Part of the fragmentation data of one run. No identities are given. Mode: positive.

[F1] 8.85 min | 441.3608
441.3609 999
439.5119 54
439.3633 105
438.5064 120
438.3578 43
425.3510 71
423.3315 57
389.1723 57
145.1025 45
123.1182 43

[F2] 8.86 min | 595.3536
595.3518 570
593.4074 143
593.3382 999
592.3987 219
539.2877 133
538.2821 65
537.2770 250
481.2103 100
463.1954 53
407.1386 42
261.1314 41
199.1380 53

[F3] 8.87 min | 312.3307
312.3303 999
150.0642 39
149.0618 750
105.0357 329
88.0769 132

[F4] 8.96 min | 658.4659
656.9473 80
656.4527 297
655.9424 623
655.4442 999
632.9343 61
505.3430 49
503.3261 45
445.2865 75
387.2397 53
383.2104 41
313.2780 48
311.1899 53
305.1612 52
136.0630 41
117.0923 43
115.0758 174
99.0820 61

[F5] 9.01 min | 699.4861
699.4855 999
697.4763 10
696.4843 6
679.4686 16
621.4233 16
564.3856 6
563.3832 18
505.3412 12
448.3034 10
447.2987 31
401.2343 8
389.2570 22
371.2432 7
349.1896 6
331.2151 10
313.2004 8
255.1606 6
233.1796 16
186.1276 15
175.1350 20
157.1062 10
117.0921 19

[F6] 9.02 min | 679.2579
366.1427 214
365.1397 999
338.1116 102
337.1081 510
117.0929 64
108.0869 56

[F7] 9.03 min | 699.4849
699.4859 999
697.4746 17
696.4646 10
680.4711 9
679.4662 17
621.4236 12
563.3828 23
506.3451 9
505.3455 19
447.2978 24
389.2532 27
371.2420 6
337.1077 6
331.2073 9
313.2026 11
233.1774 10
215.1460 6
186.1253 9
175.1365 23
157.1079 10
117.0923 25
99.0819 6

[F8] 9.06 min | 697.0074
695.4694 268
694.4650 874
693.4638 999
679.4685 156
622.4253 90
621.4217 259
619.4092 102
563.3859 212
505.3476 274
447.2998 299
437.2183 203
389.2550 287
331.2115 95
313.1993 108
233.1768 142
186.1245 110
175.1359 235
157.1240 129
125.0989 99
117.0935 283
115.0766 151
87.0455 109

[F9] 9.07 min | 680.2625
367.1458 52
366.1444 204
365.1400 999
338.1117 96
337.1088 486
117.0913 42
108.0872 43

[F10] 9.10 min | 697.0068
695.4740 527
694.4636 588
693.4737 575
679.4709 302
622.4358 278
621.4232 310
563.3895 270
509.3865 326
505.3378 639
447.2948 453
445.2780 270
389.2562 684
387.2385 344
337.1138 305
313.2045 307
233.1724 257
227.1299 384
189.1116 297
186.1263 429
175.1339 557
117.0909 620
115.0762 999

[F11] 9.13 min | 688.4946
686.4548 117
685.4684 309
684.9659 388
621.4233 111
619.4154 101
563.3807 123
561.3658 129
503.3254 150
447.2974 115
445.2828 178
389.2525 113
388.2416 84
387.2373 164
331.2120 90
329.1974 100
313.2059 95
311.1893 142
175.1354 100
173.1208 88
117.0943 141
115.0764 999
99.0813 85

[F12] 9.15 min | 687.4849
685.9581 120
685.4650 410
684.9611 860
684.4619 999
503.3273 48
445.2768 42
387.2396 57
311.1860 40
117.0914 52
115.0774 171

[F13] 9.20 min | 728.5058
728.5065 999
725.9875 9
725.4794 25
724.9773 36
679.4639 16
661.4556 7
621.4249 20
564.3817 9
563.3846 25
505.3401 23
503.3248 7
448.3040 8
447.2964 40
390.2560 8
389.2560 31
331.2114 9
313.2039 15
233.1783 12
186.1269 22
175.1360 23
157.1057 16
117.0925 30

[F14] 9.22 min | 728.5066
728.5068 999
725.4777 15
724.9861 12
679.4661 12
621.4202 19
564.3908 7
563.3826 21
506.3439 9
505.3422 28
448.3012 8
447.2961 30
390.2579 8
389.2568 31
331.2106 10
313.2035 7
233.1785 13
186.1274 9
175.1350 21
157.1250 11
157.1050 9
117.0921 31
81.0322 8

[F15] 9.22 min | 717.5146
680.4659 184
679.4655 387
622.4260 158
621.4258 638
564.3882 189
563.3804 809
506.3435 244
505.3399 847
503.3245 174
448.2998 189
447.2978 930
390.2583 239
389.2556 999
331.2143 397
313.2026 383
233.1793 430
186.1266 280
175.1352 681
157.1233 322
157.1052 344
117.0925 892
99.0815 283

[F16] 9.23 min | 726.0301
724.4757 764
724.4040 516
723.4025 893
680.4724 222
679.4715 503
622.4337 237
621.4271 610
563.3806 835
506.3378 359
505.3390 647
447.2946 847
389.2555 810
337.1073 331
331.2135 325
313.2000 234
233.1779 374
186.1269 498
175.1355 903
157.1057 509
117.0919 999
115.0761 266
99.0814 218

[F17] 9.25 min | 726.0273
724.4704 677
724.4064 299
723.4000 632
679.4647 427
622.4333 246
621.4212 334
563.3829 663
506.3416 228
505.3398 703
448.3036 196
447.2995 661
389.2560 580
337.1092 999
331.2160 246
313.2061 221
233.1761 436
186.1266 450
175.1342 618
157.1063 350
117.0922 842
115.0754 311
99.0831 209

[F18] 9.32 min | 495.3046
495.3048 999
492.3807 21

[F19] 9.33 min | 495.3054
495.5757 79
495.4087 69
495.3060 999
494.5715 341

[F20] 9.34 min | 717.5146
715.5355 187
715.4963 150
714.9860 386
714.4847 839
713.9841 999
713.4883 139
679.4623 80
619.4097 99
563.3864 60
561.3693 77
505.3400 105
503.3222 83
447.2967 95
445.2841 124
389.2579 73
387.2400 127
369.2200 48
311.1875 80
175.1332 126
157.1238 55
117.0940 197
115.0771 398

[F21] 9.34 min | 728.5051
728.5035 999
726.9897 68
726.4911 48
725.5206 38
725.4062 49
621.4255 22
569.4973 24
568.4999 38
447.3028 22
387.2405 23
337.1115 69
249.1177 24
184.0703 22
115.0779 53

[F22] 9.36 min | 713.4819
713.4825 999
711.5334 26
711.3695 13
710.4689 19
710.4390 19
690.9831 27
690.4822 38
623.4694 17
505.3306 13
447.2938 20
445.2861 20
417.2466 15
387.2451 13
341.2002 14
337.1107 25
331.2092 14
211.0981 17
203.1309 12
200.1230 13
175.1337 19
115.0753 28
87.0453 28

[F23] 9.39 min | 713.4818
713.4827 999
711.5345 18
711.4839 17
710.4590 14
710.4168 19
691.4791 17
690.9789 13
690.4800 24
679.4630 13
661.4545 12
621.4252 13
563.3868 15
505.3387 13
475.2925 13
447.2997 17
417.2576 16
389.2457 12
337.1076 23
133.0884 18
117.0925 16
115.0772 21
87.0450 39

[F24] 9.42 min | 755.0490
738.5132 182
737.5142 329
680.4653 200
679.4637 526
621.4199 539
564.3812 200
563.3841 574
506.3394 222
505.3390 697
448.3042 197
447.2955 999
389.2547 788
331.2125 324
313.2027 274
233.1762 470
215.1492 184
186.1264 377
175.1359 605
157.1235 289
157.1065 361
117.0921 756
115.0751 250

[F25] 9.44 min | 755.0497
737.5121 423
679.4659 682
622.4269 230
621.4258 724
564.3882 204
563.3802 756
506.3454 201
505.3385 864
448.2994 214
447.2946 981
389.2556 831
331.2145 373
313.1996 272
244.1697 249
233.1765 368
186.1267 545
175.1364 731
157.1236 303
157.1069 353
117.0919 999
115.0768 198
99.0813 270

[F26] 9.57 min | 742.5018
742.5024 999
740.5864 19
739.5146 21
721.0063 14
720.0027 24
719.4940 33
679.4647 21
621.4251 14
561.3624 15
505.3282 14
447.2950 18
389.2547 20
387.2432 19
341.1971 13
337.1060 17
233.1797 15
203.1303 12
200.1248 23
157.1225 16
115.0790 18
108.0871 13
87.0455 26

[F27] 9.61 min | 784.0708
737.5101 561
680.4737 223
679.4692 703
622.4259 302
621.4227 723
564.3862 268
563.3803 797
506.3418 248
505.3401 838
448.2971 267
447.2974 999
390.2583 208
389.2562 848
331.2140 284
313.2000 216
233.1751 354
215.1482 341
186.1252 588
175.1358 836
157.1239 367
157.1070 374
117.0919 789

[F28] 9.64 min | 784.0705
738.5086 225
737.5068 433
680.4739 235
679.4670 691
622.4233 257
621.4209 546
563.3822 645
505.3381 869
448.3046 248
447.2967 999
389.2560 796
331.2123 278
313.1976 268
244.1691 259
233.1767 289
215.1467 228
186.1263 540
175.1342 750
157.1220 343
157.1056 380
117.0919 700
115.0763 267

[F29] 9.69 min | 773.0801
771.5234 999
737.5098 184
680.4652 96
679.4677 190
621.4235 219
563.3782 241
561.3646 118
505.3385 347
503.3201 121
447.2973 294
445.2817 116
389.2557 283
387.2381 118
313.2025 109
233.1770 164
186.1283 122
175.1343 313
157.1241 181
157.1073 104
117.0918 389
115.0764 271
99.0816 135

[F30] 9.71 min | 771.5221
771.5225 999
737.5168 63
679.4642 70
621.4236 85
563.3826 71
506.3485 41
505.3404 108
503.3202 31
475.2920 31
447.2954 112
445.2817 45
417.2483 31
389.2507 50
387.2391 50
233.1770 37
200.1240 31
175.1350 77
157.1228 55
117.0937 132
115.0762 125
99.0813 33
87.0450 44

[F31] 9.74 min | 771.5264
771.5228 999
749.0165 30
737.5076 43
735.4923 19
679.4532 20
621.4280 26
563.3788 28
506.3490 32
505.3361 45
503.3252 27
475.2972 23
447.2993 46
445.2783 25
389.2522 40
387.2423 23
233.1743 20
186.1273 21
175.1362 42
157.1247 30
117.0914 42
115.0758 34
87.0454 50

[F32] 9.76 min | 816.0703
816.0698 999
814.5560 32
795.5544 25
737.5121 15
680.4644 13
679.4636 23
622.4279 18
621.4235 55
564.3819 15
563.3798 43
506.3457 14
505.3353 37
503.3275 13
448.2978 17
447.2972 37
389.2567 31
337.1064 26
233.1815 14
186.1263 33
175.1347 30
157.1049 25
117.0929 42

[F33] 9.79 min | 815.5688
815.5684 999
795.5469 17
738.5139 15
737.5068 28
679.4623 30
621.4196 38
564.3842 18
563.3824 41
505.3382 45
448.3057 11
447.2996 37
389.2539 40
337.1073 15
313.2021 13
233.1760 17
215.1479 12
186.1250 26
175.1343 22
157.1227 21
117.0921 32
99.0813 12
87.0452 12

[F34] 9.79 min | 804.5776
795.5470 326
738.5106 268
737.5058 560
680.4691 268
679.4642 600
622.4259 245
621.4263 821
564.3835 290
563.3796 671
506.3414 255
505.3386 999
447.2963 943
389.2551 860
331.2109 283
233.1761 577
186.1261 333
175.1352 864
157.1237 426
157.1060 433
117.0915 977
115.0758 324
87.0457 223

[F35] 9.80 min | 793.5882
425.3236 118
367.2711 145
349.2635 92
337.1096 159
309.2335 86
291.2172 142
234.1802 118
233.1765 523
231.1606 122
204.1526 111
176.1400 134
175.1344 966
166.1289 278
157.1239 619
137.1077 363
117.0919 999
115.0766 472
108.0870 805
101.0966 127
101.0600 90
99.0815 346
87.0451 325

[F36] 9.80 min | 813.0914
795.5488 649
737.5093 544
680.4671 473
679.4639 809
622.4276 442
621.4194 829
564.3823 390
563.3825 976
505.3401 999
447.2955 968
389.2554 904
337.1079 441
313.1990 350
233.1771 584
215.1503 431
186.1254 700
175.1345 983
157.1240 410
157.1042 479
117.0924 957
115.0761 371
99.0814 415

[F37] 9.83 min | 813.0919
795.5469 346
738.5097 285
737.5056 465
679.4684 647
622.4232 290
621.4214 882
564.3888 304
563.3774 896
505.3405 767
447.2963 999
389.2531 615
331.2129 309
313.2016 254
244.1663 272
233.1762 437
215.1485 278
186.1259 562
175.1337 744
157.1229 500
157.1064 425
117.0917 872
99.0808 304

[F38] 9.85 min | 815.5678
815.5682 999
795.5469 15
737.5096 20
680.4688 14
679.4670 30
622.4244 14
621.4218 30
564.3863 13
563.3799 35
506.3432 13
505.3395 36
447.2960 34
389.2534 38
233.1784 14
215.1463 14
186.1270 21
175.1358 21
157.1245 14
157.1044 17
117.0921 30
115.0763 12
99.0816 14

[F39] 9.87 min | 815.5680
815.5681 999
795.5505 16
738.5060 10
737.5090 24
680.4712 11
679.4643 28
622.4228 11
621.4231 36
564.3828 11
563.3817 38
505.3373 40
447.2954 45
389.2542 35
331.2126 14
233.1756 13
186.1255 24
175.1348 24
157.1241 12
157.1044 17
117.0919 40
115.0770 11
99.0817 18

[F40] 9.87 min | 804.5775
801.5469 507
801.0485 705
795.5491 478
737.5072 549
679.4649 763
622.4277 308
621.4216 794
563.3793 795
505.3383 959
447.2961 993
445.2823 308
389.2543 999
387.2381 300
331.2115 327
233.1762 533
186.1262 439
175.1343 869
157.1237 464
157.1055 329
117.0919 921
115.0760 635
99.0815 356

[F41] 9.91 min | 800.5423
800.5445 999
795.5483 58
737.5031 122
679.4652 168
621.4226 168
563.3792 124
505.3381 148
503.3280 53
448.3030 43
447.2992 114
445.2816 44
389.2513 111
359.2079 42
233.1776 125
186.1259 78
175.1348 114
157.1225 67
117.0926 100
115.0765 128
108.0857 60
99.0813 60
87.0441 78

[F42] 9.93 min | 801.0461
801.0472 999
799.5346 66
795.5538 57
738.5156 34
737.5082 63
679.4628 87
621.4230 90
563.3856 85
505.3379 79
503.3207 35
447.2978 94
445.2765 34
417.2477 41
389.2542 45
331.2077 44
233.1758 66
186.1235 49
175.1330 43
157.1250 50
117.0921 136
115.0770 88
87.0455 65

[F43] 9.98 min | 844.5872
844.5889 999
795.5431 29
738.5110 15
737.5029 27
679.4614 32
622.4232 19
621.4252 42
563.3761 55
505.3345 35
447.2983 39
389.2573 40
337.1038 17
313.2013 17
291.2211 16
244.1664 17
233.1786 25
215.1491 21
186.1267 31
175.1329 35
157.1224 27
157.1035 25
117.0935 54

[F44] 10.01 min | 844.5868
844.5880 999
796.5433 17
795.5491 23
738.5109 19
737.5109 30
679.4615 36
622.4272 17
621.4252 42
564.3831 15
563.3793 36
506.3382 14
505.3363 53
447.2959 32
389.2546 37
331.2096 14
233.1768 28
215.1482 20
186.1254 25
175.1340 31
157.1220 22
117.0919 43
99.0804 15

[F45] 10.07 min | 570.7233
570.7228 999
568.4959 31
563.3762 31
505.3411 31
481.2315 28
447.2959 57
409.2740 25
389.2525 22
307.1064 23
290.1604 25
261.1389 32
251.0610 34
249.0656 46
247.0511 48
232.1148 53
209.0346 32
207.0172 25
203.0964 62
175.0700 37
174.0741 59
155.0815 28
117.0928 25

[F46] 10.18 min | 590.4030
590.4041 999
588.4372 22
563.3831 58
505.3309 38
467.3173 24
466.3019 22
447.2935 54
409.2677 30
389.2552 58
365.1418 30
337.1031 22
261.1377 26
203.0938 21
175.1317 25
174.0728 52
115.0773 22

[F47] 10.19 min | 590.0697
590.0694 999
587.5538 24
587.4323 22
563.3813 35
539.2803 31
505.3492 28
447.2945 49
438.2932 26
409.2755 31
380.2451 35
331.2190 23
307.1046 27
261.1362 27
249.0656 45
249.0455 33
232.1146 23
209.0362 28
204.0897 36
203.0946 57
174.0742 50
117.0912 24
115.0737 27

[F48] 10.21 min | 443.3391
443.3383 999
389.1769 74
333.1129 56
315.0962 82
259.0354 83
179.0696 54
139.0780 51

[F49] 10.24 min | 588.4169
586.0473 231
563.3798 503
558.0201 421
525.3526 240
505.3351 487
447.2968 601
438.2910 307
409.2616 242
389.2495 315
331.2089 217
307.1041 296
261.1396 422
249.0623 442
247.0453 223
233.1126 296
232.1158 868
204.0929 256
203.0941 999
175.0691 256
174.0737 794
155.0792 330
117.0901 384

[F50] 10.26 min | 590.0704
590.0703 999
563.3777 34
505.3365 48
481.2322 20
467.3133 22
447.2986 39
438.2911 17
389.2529 17
380.2510 17
365.1544 18
331.2147 21
261.1388 29
249.0655 38
247.0505 18
233.1159 19
232.1178 32
204.0919 34
203.0950 18
175.0715 39
174.0737 39
155.0795 26
117.0925 16

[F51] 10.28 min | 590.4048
590.4050 999
563.3807 35
505.3357 20
481.2390 16
448.2981 19
447.2919 43
438.2920 17
389.2609 31
371.2418 16
365.1467 17
331.2105 20
262.1343 19
249.0647 39
247.0505 16
233.1157 17
232.1158 34
204.0935 17
203.0955 31
175.0716 16
174.0725 30
154.0560 20
117.0912 25

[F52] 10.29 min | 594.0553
592.4297 42
591.4076 180
591.0732 449
590.7373 999
590.4027 400
590.0707 55
564.3824 51
563.3782 82
506.3442 41
505.3369 90
447.2927 68
423.1904 65
389.2564 52
365.1458 75
251.0570 44
249.0642 103
247.0514 66
232.1160 65
209.0336 67
175.1331 46
175.0701 56
174.0728 73

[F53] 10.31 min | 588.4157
586.0412 317
563.3776 832
558.0184 546
505.3342 614
497.3395 294
496.3313 371
481.2372 507
447.2955 509
425.1871 300
389.2516 622
371.2508 405
337.1061 354
305.1755 433
261.1362 314
249.0658 809
233.1160 419
232.1180 764
204.0902 388
203.0959 840
174.0728 999
117.0940 965
99.0796 348

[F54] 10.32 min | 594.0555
591.7372 68
591.4086 158
591.0757 380
590.7392 999
590.4058 253
563.3827 82
506.3380 41
505.3381 79
447.2982 79
423.1927 55
389.2493 52
365.1526 68
307.1001 58
249.0596 63
247.0535 50
232.1164 51
209.0329 62
203.0942 60
174.0699 68

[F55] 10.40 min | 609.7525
609.7513 999
563.3771 57
554.8762 18
506.3391 28
505.3347 45
467.3153 22
447.2965 58
438.2813 22
409.7676 21
409.2706 26
389.2496 45
351.2247 25
331.2135 20
233.1166 23
232.1153 25
204.0905 22
203.0967 24
175.1341 28
174.0755 36
155.0831 30
117.0916 40
115.0767 23

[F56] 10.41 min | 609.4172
609.4166 999
563.3776 39
506.3383 21
505.3339 57
496.8283 21
496.3358 19
467.3124 28
447.2987 62
438.2914 22
389.2527 30
380.2547 25
365.1481 27
331.2123 24
313.2024 35
261.1374 22
233.1140 19
232.1175 24
209.0332 30
203.0947 48
175.1354 25
174.0739 57
117.0908 33

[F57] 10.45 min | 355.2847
355.3773 91
355.2830 999
354.3749 400

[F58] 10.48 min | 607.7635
563.3826 643
539.2720 293
505.3372 764
467.3109 426
447.2965 998
438.2889 428
409.2691 303
389.2509 584
371.2438 350
290.1587 372
261.1385 349
233.1152 322
232.1148 710
209.0334 337
204.0925 608
203.0948 859
183.0780 304
175.1349 348
174.0753 999
155.0805 396
117.0912 348
99.0819 358

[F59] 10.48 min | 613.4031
611.0869 49
610.7560 250
610.4199 637
610.0862 999
609.7523 467
597.3140 56
563.3757 59
539.2739 47
505.3354 86
447.2947 57
423.1914 96
389.2540 47
365.1475 56
307.1070 74
261.1341 53
249.0631 71
247.0514 71
232.1165 85
209.0346 66
203.0941 92
175.0706 50
174.0725 96

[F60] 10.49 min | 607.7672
563.3819 787
539.2744 301
506.3372 389
505.3371 755
496.3318 292
467.3088 461
447.2946 957
438.2938 417
423.1931 304
409.2723 300
389.2573 542
380.2489 282
331.2093 421
290.1587 354
261.1381 394
249.0656 478
233.1162 301
232.1158 879
203.0942 698
174.0734 999
155.0784 565
117.0931 730

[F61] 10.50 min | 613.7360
611.0862 140
610.7528 417
610.4200 999
610.0853 688
609.7538 108
563.3790 208
539.2699 112
505.3370 218
481.2290 132
447.2905 92
423.1896 110
365.1499 196
309.0995 97
307.1023 196
249.0644 177
247.0503 171
233.1119 121
209.0322 112
207.0134 91
203.0950 145
175.0725 147
174.0741 145

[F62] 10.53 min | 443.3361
443.3377 999
441.3286 79
389.1753 79
315.1004 89
179.0693 84

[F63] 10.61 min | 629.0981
629.0979 999
621.4186 54
564.3795 24
563.3823 47
505.3351 46
503.3246 26
467.3160 32
447.2982 81
409.2710 26
389.2551 68
380.2467 23
351.2279 24
317.1743 29
249.0667 22
247.0508 23
233.1774 33
233.1111 21
203.0930 25
186.1244 26
175.1300 39
117.0925 37
115.0766 32

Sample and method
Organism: Homo sapiens
Instrument: maXis
Preparation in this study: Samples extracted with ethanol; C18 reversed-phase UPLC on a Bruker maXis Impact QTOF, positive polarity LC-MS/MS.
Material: oral cavity swab
Clinical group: healthy late preterm infant
Method: C18 RP-UPLC maXis Impact positive mode
Keywords: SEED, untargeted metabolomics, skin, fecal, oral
